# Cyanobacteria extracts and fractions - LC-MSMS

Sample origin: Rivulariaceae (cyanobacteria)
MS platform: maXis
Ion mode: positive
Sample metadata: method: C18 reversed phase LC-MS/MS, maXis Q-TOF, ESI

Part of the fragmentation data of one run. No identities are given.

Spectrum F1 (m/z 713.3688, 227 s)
Vs, >50%:
337.1487 / 651.3323 / 369.1758
S, 15-50%:
683.3585 / 652.3311 / 684.3594
M, 4-15%:
338.1532 / 370.1787 / 685.3585
W, <4%:
261.0905 / 622.0200

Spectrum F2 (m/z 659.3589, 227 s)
Vs, >50%:
207.0784 / 283.1377
S, 15-50%:
177.0663 / 239.1072 / 253.1224
M, 4-15%:
163.0504 / 657.4159 / 656.3646 / 208.0823 / 178.0652 / 488.1393 / 436.2260 / 269.1183 / 627.2484

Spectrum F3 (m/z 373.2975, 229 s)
Vs, >50%:
115.0570
S, 15-50%:
116.0413 / 70.0284
M, 4-15%:
356.2703 / 338.2589 / 319.2618 / 337.2747 / 158.0569 / 373.2988 / 113.0409 / 133.0695 / 141.0397 / 355.2878
W, <4%:
117.0452

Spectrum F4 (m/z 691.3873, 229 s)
Vs, >50%:
207.0801 / 283.1379
S, 15-50%:
177.0660 / 239.1088
M, 4-15%:
208.0828 / 253.1259 / 284.1401 / 163.0486 / 178.0676 / 269.1223 / 597.3145 / 359.1946 / 237.0887 / 689.1519

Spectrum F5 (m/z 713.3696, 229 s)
Vs, >50%:
337.1469 / 651.3310
S, 15-50%:
683.3619 / 369.1799 / 652.3331 / 370.1859 / 684.3594 / 338.1510
M, 4-15%:
710.1744 / 711.1788 / 711.4456 / 413.2096 / 185.1116 / 711.3852

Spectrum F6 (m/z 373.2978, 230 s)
Vs, >50%:
115.0570
S, 15-50%:
116.0418 / 70.0283
M, 4-15%:
141.0398 / 356.2696 / 338.2590 / 319.2631 / 158.0581 / 113.0412 / 133.0694 / 266.9860 / 299.0520 / 337.2769 / 226.1971

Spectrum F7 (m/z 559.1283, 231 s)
Vs, >50%:
559.1277
M, 4-15%:
300.2788 / 113.0281 / 285.1005 / 527.1161 / 556.3757 / 557.3175 / 335.1306 / 258.0627 / 528.2308 / 494.0207 / 557.2257 / 250.1239 / 526.2154

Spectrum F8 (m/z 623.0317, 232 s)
Vs, >50%:
623.0319 / 540.0043
S, 15-50%:
477.9853 / 558.0160 / 393.9638 / 475.9908
M, 4-15%:
455.9832 / 415.9661 / 413.9692 / 331.9445 / 541.0079 / 351.9494 / 289.9307 / 457.9792

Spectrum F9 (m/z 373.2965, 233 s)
Vs, >50%:
331.1800 / 115.0570
S, 15-50%:
340.1782 / 116.0415
M, 4-15%:
341.1842 / 70.0288 / 359.1772 / 338.2648 / 356.2683 / 301.1287 / 319.2620 / 133.0699 / 284.9973 / 332.1761

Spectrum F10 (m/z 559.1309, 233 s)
Vs, >50%:
559.1304
M, 4-15%:
240.1096 / 475.1447 / 301.0494 / 557.3340 / 556.3045 / 271.1093 / 372.2093 / 556.2793 / 365.1699 / 167.0311 / 437.0992 / 524.2740 / 525.1857

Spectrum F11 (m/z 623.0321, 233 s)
Vs, >50%:
623.0316 / 540.0038
S, 15-50%:
477.9856 / 558.0146 / 393.9626 / 475.9898
M, 4-15%:
455.9825 / 413.9705 / 415.9666 / 541.0087 / 331.9434 / 351.9507 / 289.9300 / 457.9793

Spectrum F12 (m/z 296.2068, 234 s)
Vs, >50%:
296.2059
M, 4-15%:
238.1266 / 157.0769 / 248.9713 / 232.1176 / 83.0514 / 252.2514 / 213.1110 / 221.1558 / 101.0281 / 93.0363 / 194.9310 / 145.0241
W, <4%:
284.0153

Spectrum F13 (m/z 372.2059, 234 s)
Vs, >50%:
372.2062
S, 15-50%:
340.1788 / 115.0570
M, 4-15%:
116.0405 / 341.1798 / 285.0003 / 344.9645 / 266.9859 / 70.0283 / 326.9542 / 307.9761
W, <4%:
297.9790 / 313.9326 / 100.9400

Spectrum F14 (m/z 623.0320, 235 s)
Vs, >50%:
623.0314 / 540.0044
S, 15-50%:
558.0148 / 477.9855
M, 4-15%:
393.9634 / 475.9901 / 455.9822 / 413.9709 / 415.9659 / 541.0077 / 331.9415 / 351.9509 / 289.9301 / 457.9781

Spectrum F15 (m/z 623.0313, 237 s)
Vs, >50%:
623.0321 / 540.0038
S, 15-50%:
477.9851 / 558.0153 / 393.9626 / 475.9898 / 455.9829
M, 4-15%:
415.9668 / 413.9710 / 331.9436 / 541.0067 / 351.9508 / 457.9783 / 289.9295

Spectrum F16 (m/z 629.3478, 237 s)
Vs, >50%:
207.0797 / 177.0660 / 283.1372
M, 4-15%:
208.0818 / 284.1434 / 253.1240
W, <4%:
178.0663

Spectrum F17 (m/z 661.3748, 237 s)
Vs, >50%:
207.0793 / 283.1375
S, 15-50%:
177.0660
M, 4-15%:
284.1399 / 208.0812 / 253.1252 / 178.0684 / 239.1085
W, <4%:
315.1662 / 163.0488

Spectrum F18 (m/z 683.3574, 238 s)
Vs, >50%:
337.1490
S, 15-50%:
683.3577 / 369.1766
M, 4-15%:
338.1506
W, <4%:
370.1795

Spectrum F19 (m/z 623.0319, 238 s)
Vs, >50%:
623.0317 / 540.0040
S, 15-50%:
477.9849 / 558.0152 / 475.9901 / 393.9639
M, 4-15%:
455.9830 / 413.9696 / 415.9664 / 331.9431 / 541.0087 / 351.9511 / 289.9290 / 621.4185

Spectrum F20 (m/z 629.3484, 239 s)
Vs, >50%:
207.0795 / 177.0657
S, 15-50%:
283.1375 / 208.0840
M, 4-15%:
284.1414 / 253.1307 / 178.0683
W, <4%:
223.0422

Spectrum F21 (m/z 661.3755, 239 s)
Vs, >50%:
207.0791 / 283.1377
S, 15-50%:
177.0655
M, 4-15%:
284.1408 / 208.0810 / 253.1251 / 239.1076
W, <4%:
178.0676 / 315.1641 / 163.0474

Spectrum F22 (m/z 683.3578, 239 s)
Vs, >50%:
337.1491
S, 15-50%:
683.3581 / 369.1780 / 338.1501
W, <4%:
622.0296

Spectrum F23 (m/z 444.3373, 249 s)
Vs, >50%:
115.0573 / 116.0417
S, 15-50%:
172.0865 / 444.3391 / 133.0701 / 237.2046 / 190.0971 / 266.2335 / 173.0693 / 127.0591
M, 4-15%:
70.0284 / 195.0784 / 155.0584 / 134.0733

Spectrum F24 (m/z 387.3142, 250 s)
Vs, >50%:
115.0574
S, 15-50%:
116.0415 / 70.0284
M, 4-15%:
283.0824 / 370.2870 / 351.2944 / 158.0557 / 352.2794 / 133.0697 / 369.3043 / 333.2790 / 113.0419 / 83.0509 / 141.0421

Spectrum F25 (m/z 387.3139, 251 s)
Vs, >50%:
115.0569
S, 15-50%:
116.0410 / 283.0830 / 70.0284 / 352.2765
M, 4-15%:
351.2915 / 133.0697 / 333.2792 / 158.0564 / 141.0401 / 370.2853 / 369.2997 / 284.0882 / 387.3129

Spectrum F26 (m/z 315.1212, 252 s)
Vs, >50%:
254.2333
S, 15-50%:
255.0607 / 227.0976 / 240.0793
M, 4-15%:
212.0810 / 227.0652 / 105.0385 / 161.0707 / 147.0918 / 255.1014 / 95.0539 / 133.0748 / 81.0338 / 91.0216

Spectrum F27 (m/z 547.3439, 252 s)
Vs, >50%:
547.3442
M, 4-15%:
544.3014
W, <4%:
321.1530 / 200.0896 / 487.3146 / 501.0721 / 438.1831 / 128.0444 / 287.0876 / 337.1543 / 545.3089 / 196.0642 / 352.9586 / 385.1319

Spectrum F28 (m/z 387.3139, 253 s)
Vs, >50%:
115.0569
S, 15-50%:
116.0411 / 70.0282
M, 4-15%:
352.2742 / 133.0702 / 370.2868 / 351.2906 / 158.0569 / 113.0414 / 141.0393 / 333.2790
W, <4%:
97.0437 / 387.3117 / 369.3020

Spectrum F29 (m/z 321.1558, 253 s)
Vs, >50%:
289.1288
S, 15-50%:
177.0656 / 267.1444
M, 4-15%:
290.1309 / 321.1547 / 249.0550 / 105.0372 / 207.1148 / 135.0908
W, <4%:
261.1265 / 274.1039

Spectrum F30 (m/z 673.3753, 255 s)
Vs, >50%:
207.0795 / 177.0658 / 283.1376
M, 4-15%:
208.0829 / 284.1401 / 178.0684
W, <4%:
253.1244

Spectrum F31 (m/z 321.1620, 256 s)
Vs, >50%:
177.0658
S, 15-50%:
207.0790 / 289.1266
M, 4-15%:
83.0506 / 319.1463 / 253.1254 / 178.0681 / 283.1374 / 223.1134 / 319.1789 / 319.2073
W, <4%:
119.0551 / 149.0723 / 289.0917

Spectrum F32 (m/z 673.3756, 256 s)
Vs, >50%:
207.0794 / 177.0664 / 283.1376
M, 4-15%:
208.0826 / 284.1406 / 178.0682
W, <4%:
253.1259 / 359.1924

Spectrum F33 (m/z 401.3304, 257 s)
Vs, >50%:
129.0746
S, 15-50%:
116.0415 / 401.3275
M, 4-15%:
84.0453 / 147.0863 / 370.2883 / 383.3158 / 130.0581 / 352.2763 / 365.3062 / 158.0603 / 155.0595 / 112.0456
W, <4%:
384.3210

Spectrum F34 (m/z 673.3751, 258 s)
Vs, >50%:
207.0790 / 177.0655
S, 15-50%:
283.1382
M, 4-15%:
359.1918 / 670.3845 / 208.0847 / 671.0844 / 671.3517 / 671.4039 / 581.2422 / 489.0726 / 401.1398 / 671.4877 / 253.1327

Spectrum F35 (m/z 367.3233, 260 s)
Vs, >50%:
367.3228
S, 15-50%:
268.2487 / 85.0417
M, 4-15%:
365.2186 / 233.1401
W, <4%:
245.1224

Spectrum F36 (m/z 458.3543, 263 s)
Vs, >50%:
115.0571 / 116.0412
S, 15-50%:
172.0856 / 458.3540 / 133.0699 / 190.0973
M, 4-15%:
440.3444 / 175.0310 / 127.0581 / 173.0698 / 70.0286 / 280.2494 / 251.2210 / 326.2587

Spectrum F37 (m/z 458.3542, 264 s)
Vs, >50%:
115.0569 / 116.0407
S, 15-50%:
172.0850 / 133.0703 / 458.3528 / 190.0978 / 70.0280 / 173.0702
M, 4-15%:
156.0767 / 127.0585 / 280.2516 / 440.3432 / 251.2215 / 155.0563

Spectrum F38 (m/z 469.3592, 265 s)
Vs, >50%:
142.0607
S, 15-50%:
177.0656 / 423.3529 / 404.9371 / 163.0486 / 207.0775 / 469.3536 / 467.2746 / 422.9479 / 467.3344
M, 4-15%:
434.2826 / 400.9767 / 402.9575 / 405.9417

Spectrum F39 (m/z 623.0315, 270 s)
Vs, >50%:
623.0316 / 540.0036
S, 15-50%:
477.9845 / 558.0140 / 393.9633 / 475.9901
M, 4-15%:
455.9827 / 413.9703 / 415.9660 / 541.0056 / 331.9429 / 457.9781 / 289.9301 / 351.9508

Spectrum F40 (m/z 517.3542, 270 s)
Vs, >50%:
517.3535
S, 15-50%:
508.3514 / 508.8537
M, 4-15%:
499.3430 / 515.3434 / 325.2249 / 486.9582 / 332.2389 / 481.3358 / 316.2243 / 445.0886 / 499.8474 / 514.2432 / 490.3215

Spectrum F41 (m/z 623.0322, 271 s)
Vs, >50%:
623.0314 / 540.0037
S, 15-50%:
477.9848 / 558.0146 / 475.9894 / 455.9821 / 393.9623
M, 4-15%:
415.9651 / 413.9706 / 331.9429 / 541.0049 / 351.9504 / 457.9799 / 289.9305

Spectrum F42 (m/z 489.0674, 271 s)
Vs, >50%:
489.0671
M, 4-15%:
344.9658 / 460.2783 / 328.2744 / 207.0811 / 423.1800 / 235.1453
W, <4%:
487.1140 / 225.0847 / 407.1728 / 166.0268 / 149.0701 / 472.3782 / 389.1459

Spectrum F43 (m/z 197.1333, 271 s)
Vs, >50%:
109.0707
S, 15-50%:
151.1227 / 95.0531 / 81.0362
M, 4-15%:
137.0685 / 107.0542 / 137.1068 / 123.0892 / 121.0717 / 133.0739 / 91.0218 / 67.0180 / 197.1335 / 79.0195

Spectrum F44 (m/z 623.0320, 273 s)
Vs, >50%:
623.0320 / 540.0039
S, 15-50%:
477.9854 / 558.0147 / 475.9897 / 393.9635 / 455.9837
M, 4-15%:
413.9696 / 415.9665 / 331.9436 / 541.0070 / 351.9510 / 289.9294 / 457.9764

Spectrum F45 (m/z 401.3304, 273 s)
Vs, >50%:
115.0565
S, 15-50%:
371.0417 / 116.0406 / 241.0081 / 70.0289
M, 4-15%:
353.0298 / 242.9895 / 222.9948 / 384.3099 / 365.3100 / 204.9816 / 383.3210 / 372.0395 / 373.0384

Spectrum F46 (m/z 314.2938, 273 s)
Vs, >50%:
225.0248
S, 15-50%:
207.0128 / 223.0459 / 226.0257
M, 4-15%:
299.0483 / 227.0186 / 283.0175 / 281.0383 / 224.0462 / 208.0131
W, <4%:
300.0491 / 208.9946 / 265.0046

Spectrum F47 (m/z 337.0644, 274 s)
Vs, >50%:
337.0633 / 299.0497
S, 15-50%:
225.0249 / 281.0355 / 195.0117 / 226.0256 / 241.0074 / 227.0193 / 300.9789 / 242.9892 / 300.0505 / 186.0087 / 207.0140 / 204.9820

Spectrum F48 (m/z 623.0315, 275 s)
Vs, >50%:
623.0317 / 540.0036
S, 15-50%:
477.9849 / 558.0145 / 475.9897 / 393.9627
M, 4-15%:
455.9833 / 413.9693 / 415.9655 / 331.9425 / 541.0065 / 351.9503 / 289.9294 / 457.9784

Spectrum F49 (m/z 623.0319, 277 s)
Vs, >50%:
623.0316 / 540.0035
S, 15-50%:
477.9846 / 558.0153 / 475.9907 / 393.9622 / 455.9833
M, 4-15%:
415.9668 / 331.9430 / 413.9711 / 541.0079 / 351.9512 / 457.9796 / 289.9317

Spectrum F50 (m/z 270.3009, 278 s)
Vs, >50%:
270.3013
S, 15-50%:
186.2007
M, 4-15%:
124.9957
W, <4%:
181.0644 / 184.1850 / 187.2046 / 153.0656 / 102.0967 / 157.0269 / 213.0943

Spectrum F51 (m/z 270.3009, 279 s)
Vs, >50%:
270.3004
S, 15-50%:
186.2004
W, <4%:
102.0962 / 187.2029 / 184.1835 / 124.9949 / 181.0638

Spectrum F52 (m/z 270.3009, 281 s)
Vs, >50%:
270.3013
S, 15-50%:
186.2011
M, 4-15%:
184.1839 / 187.2029
W, <4%:
102.0969 / 124.9948 / 158.1687 / 85.0686 / 100.0799

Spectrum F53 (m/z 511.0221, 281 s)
Vs, >50%:
460.9460 / 462.9307
S, 15-50%:
480.9379 / 461.9473 / 478.9573 / 463.9275 / 481.9380 / 464.9246
M, 4-15%:
482.9343 / 479.9571 / 142.0607 / 184.1114 / 453.3278 / 483.9302

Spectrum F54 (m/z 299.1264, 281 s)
Vs, >50%:
257.1120 / 283.0166 / 266.9870 / 282.2653 / 265.0050
S, 15-50%:
281.0386 / 225.0249 / 248.9727 / 252.2527 / 264.2556 / 199.0672 / 284.0144 / 284.0565 / 267.9843

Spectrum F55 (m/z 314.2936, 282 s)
Vs, >50%:
225.0246
S, 15-50%:
207.0116 / 226.0261 / 223.0463
M, 4-15%:
283.0170 / 281.0351 / 227.0046 / 299.0494 / 121.0722 / 107.0532 / 111.0519 / 224.0491 / 208.0129 / 208.9969

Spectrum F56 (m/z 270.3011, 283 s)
Vs, >50%:
270.2999
S, 15-50%:
186.2007
W, <4%:
184.1858 / 102.0953 / 187.2046 / 158.1676 / 137.0666 / 161.0148 / 181.9906 / 121.0728 / 174.1101 / 226.2330 / 150.8662 / 98.9428

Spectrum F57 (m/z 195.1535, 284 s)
Vs, >50%:
139.0857
S, 15-50%:
124.0576
M, 4-15%:
109.0349 / 107.0206 / 121.0768 / 84.9249 / 135.0185 / 95.0498 / 93.0374 / 125.0630 / 83.0165 / 97.9600 / 169.0097

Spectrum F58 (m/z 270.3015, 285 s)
Vs, >50%:
270.2997
S, 15-50%:
186.2009
M, 4-15%:
102.0959 / 105.0405
W, <4%:
95.0564 / 85.0669 / 153.0636 / 130.9767 / 141.9824 / 160.8985

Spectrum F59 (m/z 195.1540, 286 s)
Vs, >50%:
139.0854
S, 15-50%:
124.0596 / 109.0339
M, 4-15%:
83.0146 / 121.0715 / 107.0188 / 123.0517 / 93.0324 / 97.9594 / 105.0376 / 95.0525 / 68.9964 / 140.0911
W, <4%:
81.0344

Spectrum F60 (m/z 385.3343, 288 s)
Vs, >50%:
130.0580 / 84.0466
S, 15-50%:
129.0740 / 147.0865 / 385.3338
M, 4-15%:
219.1912 / 131.0595 / 149.1070 / 237.2030 / 360.2460 / 299.1519 / 111.0596 / 95.0513 / 323.1446

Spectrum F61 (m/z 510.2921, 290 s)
Vs, >50%:
478.2661 / 394.2301 / 379.2176
S, 15-50%:
479.2685 / 395.2354 / 480.2728 / 422.2021 / 452.4160 / 380.2186
M, 4-15%:
287.1729 / 450.2699 / 404.1947 / 319.2056 / 396.2340

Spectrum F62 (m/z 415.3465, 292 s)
Vs, >50%:
115.0570
S, 15-50%:
116.0414 / 70.0283
M, 4-15%:
380.3086 / 133.0698 / 398.3180 / 379.3250 / 141.0393 / 113.0410 / 397.3346 / 158.0565 / 415.3466 / 97.0441 / 361.3104

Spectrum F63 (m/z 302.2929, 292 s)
Vs, >50%:
286.1674
S, 15-50%:
244.1532
M, 4-15%:
254.2682 / 258.1683 / 287.1700 / 229.1303 / 284.2814 / 95.0527 / 266.2698 / 119.0601 / 245.1582
W, <4%:
255.2724 / 67.0195 / 240.2507

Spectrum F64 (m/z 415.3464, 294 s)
Vs, >50%:
115.0572
S, 15-50%:
116.0422 / 413.2514 / 413.3390 / 384.2090 / 70.0276
M, 4-15%:
158.0663 / 175.0963 / 133.0706 / 415.3501 / 354.2934 / 259.1565 / 141.0385 / 398.3223

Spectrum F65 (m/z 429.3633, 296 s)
Vs, >50%:
129.0746 / 429.3625
S, 15-50%:
116.0411 / 147.0870
M, 4-15%:
130.0757 / 84.0462 / 398.3183 / 155.0566 / 158.0572 / 380.3065 / 393.3394 / 412.3546 / 411.3565 / 173.0684

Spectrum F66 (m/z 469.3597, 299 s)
Vs, >50%:
142.0603
S, 15-50%:
409.3345
M, 4-15%:
469.3567 / 143.0642 / 114.0611 / 410.3431
W, <4%:
84.0458 / 172.1119 / 420.9870

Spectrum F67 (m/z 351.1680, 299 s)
Vs, >50%:
351.1688
S, 15-50%:
279.1398
M, 4-15%:
109.0716 / 121.0728 / 252.9289 / 130.9761 / 161.0731 / 144.9870 / 274.9172 / 159.0937 / 327.1697

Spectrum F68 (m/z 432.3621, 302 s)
Vs, >50%:
432.3624
W, <4%:
116.0434 / 115.0567 / 144.0741 / 403.1914 / 236.1343 / 234.0502 / 145.0336 / 140.0412 / 370.2074 / 162.0908 / 315.1369 / 113.1035 / 399.1975

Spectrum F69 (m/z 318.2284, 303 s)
Vs, >50%:
318.2279
S, 15-50%:
133.0741 / 105.0407 / 119.0555 / 300.1502 / 275.1510
M, 4-15%:
171.0923 / 161.0725 / 225.0247 / 91.0234 / 253.1786 / 157.0762 / 159.0577 / 133.0350

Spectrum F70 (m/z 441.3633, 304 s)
Vs, >50%:
115.0568
S, 15-50%:
116.0408 / 438.3165 / 439.3146
M, 4-15%:
405.3417 / 158.0573 / 439.3494 / 70.0283 / 387.3313 / 406.3364 / 425.3440 / 140.0419 / 382.2505 / 441.3646

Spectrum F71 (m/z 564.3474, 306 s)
Vs, >50%:
564.3461
M, 4-15%:
561.1227 / 561.3393
W, <4%:
177.0896 / 439.2496 / 562.3463 / 226.1330 / 562.3194 / 561.8335 / 89.0278 / 562.3845 / 213.0035 / 166.0694 / 562.1263

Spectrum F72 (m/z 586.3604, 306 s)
Vs, >50%:
586.3577
M, 4-15%:
558.0181 / 539.2398 / 584.3041 / 89.0270 / 133.0588 / 457.2580 / 520.9115 / 257.0965 / 144.0751 / 583.3511
W, <4%:
256.1060 / 584.4269 / 397.2100

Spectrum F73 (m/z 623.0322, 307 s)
Vs, >50%:
623.0321 / 540.0041
S, 15-50%:
477.9856 / 558.0154 / 393.9627 / 455.9821 / 475.9904
M, 4-15%:
413.9705 / 415.9668 / 541.0071 / 331.9432 / 351.9507 / 289.9299 / 395.9591

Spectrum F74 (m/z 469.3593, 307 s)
Vs, >50%:
142.0607 / 409.3354
S, 15-50%:
466.2813 / 469.3593 / 114.0604 / 410.3394
M, 4-15%:
467.2809 / 143.0641 / 381.2901
W, <4%:
393.1421 / 450.2612 / 365.2946

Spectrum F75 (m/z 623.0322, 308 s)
Vs, >50%:
623.0319 / 540.0037
S, 15-50%:
477.9849 / 558.0153 / 455.9826 / 393.9622 / 475.9881
M, 4-15%:
415.9654 / 413.9707 / 331.9429 / 541.0054 / 351.9504 / 457.9781 / 289.9291

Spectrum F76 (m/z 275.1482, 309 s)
Vs, >50%:
203.0482 / 219.0794
S, 15-50%:
218.0740 / 73.0098
M, 4-15%:
187.0534 / 204.0514 / 248.9212 / 256.2489 / 266.9375 / 258.1793 / 160.9954 / 161.0758 / 242.9987 / 268.9712

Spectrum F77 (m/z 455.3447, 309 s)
Vs, >50%:
142.0604 / 395.3193
S, 15-50%:
129.0741 / 396.3211 / 114.0619 / 455.3393
M, 4-15%:
116.0419 / 143.0639 / 344.9683 / 84.0468 / 82.0309 / 127.0590 / 453.2811 / 161.0138

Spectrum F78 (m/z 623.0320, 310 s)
Vs, >50%:
623.0318 / 540.0042
S, 15-50%:
477.9851 / 558.0150 / 393.9632 / 475.9897 / 455.9813
M, 4-15%:
413.9705 / 415.9650 / 331.9442 / 541.0062 / 351.9504 / 395.9580 / 289.9304

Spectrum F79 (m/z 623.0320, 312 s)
Vs, >50%:
623.0314 / 540.0040
S, 15-50%:
477.9853 / 558.0152 / 475.9900 / 393.9639
M, 4-15%:
455.9831 / 415.9652 / 413.9704 / 331.9428 / 541.0082 / 351.9508 / 457.9787 / 289.9305

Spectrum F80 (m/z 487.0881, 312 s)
Vs, >50%:
177.0662 / 207.0797
S, 15-50%:
487.0875 / 253.1254 / 283.1380
M, 4-15%:
208.0828 / 178.0681 / 239.1080 / 163.0475 / 236.1315 / 237.0928 / 269.1203 / 387.1820 / 223.1107

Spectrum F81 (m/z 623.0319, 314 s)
Vs, >50%:
623.0314 / 540.0043
S, 15-50%:
477.9853 / 558.0153 / 393.9637 / 475.9893
M, 4-15%:
455.9826 / 413.9692 / 415.9668 / 331.9429 / 541.0070 / 351.9501 / 289.9308 / 457.9793

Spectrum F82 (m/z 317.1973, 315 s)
Vs, >50%:
317.1955
S, 15-50%:
225.0232 / 207.0124 / 105.0412 / 143.0600
M, 4-15%:
197.1147 / 119.0552 / 171.0928 / 109.0685 / 183.0960 / 157.0770 / 147.0904 / 283.0200 / 161.0719

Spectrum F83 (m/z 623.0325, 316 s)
Vs, >50%:
623.0317 / 540.0035
S, 15-50%:
477.9853 / 558.0150 / 393.9635 / 475.9896 / 455.9825
M, 4-15%:
415.9648 / 413.9712 / 331.9430 / 541.0070 / 351.9505 / 289.9306 / 457.9778

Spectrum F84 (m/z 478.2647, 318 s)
Vs, >50%:
394.2300 / 478.2660 / 379.2191
S, 15-50%:
395.2335 / 380.2225
M, 4-15%:
422.2090 / 396.2370 / 450.2706
W, <4%:
323.1556

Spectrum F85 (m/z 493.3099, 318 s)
Vs, >50%:
493.3094
S, 15-50%:
177.0661
M, 4-15%:
207.0803
W, <4%:
396.2442 / 283.1382 / 354.2365 / 178.0675 / 253.1269 / 237.0894 / 208.0808 / 491.2933 / 171.0386 / 491.3383 / 280.1555

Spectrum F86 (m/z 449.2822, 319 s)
Vs, >50%:
449.2826
S, 15-50%:
446.3795 / 447.3817
W, <4%:
337.1561 / 199.0737 / 193.0226

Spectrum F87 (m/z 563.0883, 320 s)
Vs, >50%:
563.0876
W, <4%:
290.0154 / 545.0748 / 418.9887 / 400.9750 / 561.0477 / 291.0160 / 282.0098 / 560.1352 / 546.0783 / 361.0174 / 241.0066 / 547.0735 / 561.1265

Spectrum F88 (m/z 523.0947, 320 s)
Vs, >50%:
418.9885 / 400.9771 / 225.0250
S, 15-50%:
223.0456 / 419.9890 / 359.0189 / 401.9769 / 149.0195 / 420.9862 / 402.9723 / 299.0489 / 344.9679 / 167.0323 / 207.0129

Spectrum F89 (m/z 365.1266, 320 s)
Vs, >50%:
365.1265
S, 15-50%:
243.0844
M, 4-15%:
363.2444 / 188.8963 / 299.1707 / 133.0743 / 95.0536 / 254.0464

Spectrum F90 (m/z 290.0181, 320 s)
Vs, >50%:
281.0125 / 282.0054 / 290.0177
S, 15-50%:
282.9953 / 288.1833 / 272.1870 / 73.0101
M, 4-15%:
225.0245 / 273.9908 / 272.9991 / 258.1335 / 272.0051 / 91.0243 / 264.9813

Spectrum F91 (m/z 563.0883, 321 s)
Vs, >50%:
563.0873
W, <4%:
560.1306 / 290.0153 / 561.1313 / 418.9851 / 561.3920 / 291.0177 / 401.9765 / 545.0776 / 546.0746 / 400.9692 / 299.0420 / 359.0317 / 548.0719
